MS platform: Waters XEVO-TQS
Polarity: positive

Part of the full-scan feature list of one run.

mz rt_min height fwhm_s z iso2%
189.467 5.71 2.8e6 27 - -
116.821 5.71 2.7e6 24 - -
191.707 5.71 2.4e6 5 - -
272.802 5.71 1.9e6 8 - -
238.815 5.71 1.8e6 8 - -
740.167 5.73 3.6e6 4 - -
121.238 5.73 2.6e6 10 - -
159.321 5.73 2.6e6 31 - -
234.783 5.73 2.0e6 12 - -
142.807 5.75 3.0e6 16 - -
120.214 5.75 2.7e6 36 - -
288.803 5.75 2.5e6 16 - -
127.830 5.75 2.3e6 10 - -
133.207 5.75 2.1e6 7 - -
288.931 5.75 2.0e6 12 - -
183.835 5.75 1.7e6 5 - -
740.423 5.76 3.4e6 5 - -
666.689 5.76 3.1e6 4 - -
667.073 5.76 2.9e6 4 - -
194.844 5.76 2.6e6 30 - -
256.673 5.76 2.2e6 11 - -
665.601 5.78 3.6e6 4 - -
172.634 5.78 3.5e6 104 - -
666.753 5.78 3.4e6 4 - -
119.574 5.78 3.0e6 45 - -
667.137 5.78 2.9e6 4 - -
121.942 5.78 2.9e6 7 - -
256.929 5.78 2.7e6 9 - -
206.877 5.78 2.7e6 12 - -
150.296 5.78 2.4e6 10 - -
190.171 5.78 2.0e6 10 - -
288.867 5.80 2.5e6 9 - -
148.056 5.80 2.5e6 7 - -
121.686 5.80 2.2e6 7 - -
147.416 5.81 3.5e6 15 - -
119.894 5.81 3.4e6 91 - -
189.595 5.81 3.1e6 23 - -
256.609 5.81 2.8e6 13 - -
138.391 5.81 2.7e6 17 - -
180.378 5.81 2.5e6 4 - -
117.077 5.81 2.5e6 8 - -
130.070 5.81 2.3e6 11 - -
176.090 5.83 3.4e6 14 - -
174.234 5.83 3.1e6 69 - -
206.813 5.83 2.8e6 35 - -
175.962 5.83 2.6e6 25 - -
122.262 5.83 2.1e6 9 - -
178.778 5.83 2.0e6 12 - -
228.894 5.83 1.9e6 10 - -
178.010 5.83 1.8e6 5 - -
176.154 5.85 2.8e6 41 - -
132.055 5.85 2.8e6 9 - -
110.997 5.85 2.5e6 13 - -
227.358 5.85 2.3e6 7 - -
142.551 5.85 2.1e6 4 - -
133.079 5.86 3.4e6 37 - -
166.745 5.86 2.9e6 14 - -
111.061 5.86 2.2e6 13 - -
178.074 5.86 1.8e6 9 - -
195.228 5.86 1.8e6 13 - -
129.750 5.88 3.1e6 13 - -
206.685 5.88 2.7e6 9 - -
88.915 5.88 2.2e6 13 - -
129.878 5.90 2.8e6 6 - -
121.878 5.90 2.3e6 21 - -
175.514 5.90 2.2e6 16 - -
162.201 5.90 2.0e6 10 - -
129.686 5.90 1.8e6 10 - -
176.026 5.91 2.9e6 32 - -
217.117 5.91 2.8e6 10 - -
137.879 5.91 2.7e6 6 - -
174.298 5.91 2.7e6 13 - -
282.979 5.91 2.6e6 14 - -
139.927 5.91 2.0e6 13 - -
175.834 5.93 2.9e6 38 - -
130.006 5.93 2.6e6 26 - -
142.999 5.93 2.4e6 25 - -
206.557 5.93 2.0e6 10 - -
116.565 5.93 2.0e6 9 - -
288.739 5.93 1.9e6 11 - -
121.750 5.95 2.9e6 36 - -
256.481 5.95 2.7e6 24 - -
147.736 5.95 2.6e6 11 - -
147.928 5.95 2.0e6 9 - -
172.570 5.97 3.2e6 36 - -
132.951 5.97 3.0e6 44 - -
218.397 5.97 2.7e6 12 - -
207.005 5.97 2.7e6 23 - -
189.531 5.97 2.6e6 86 - -
121.814 5.97 2.4e6 14 - -
207.133 5.97 2.4e6 9 - -
206.941 5.97 2.4e6 8 - -
130.198 5.97 2.2e6 10 - -
175.706 5.98 3.5e6 37 - -
191.643 5.98 3.2e6 37 - -
124.694 5.98 3.0e6 12 - -
143.191 5.98 2.0e6 8 - -
710.021 6.00 3.6e6 7 - -
709.957 6.00 3.3e6 4 - -
122.006 6.00 3.0e6 8 - -
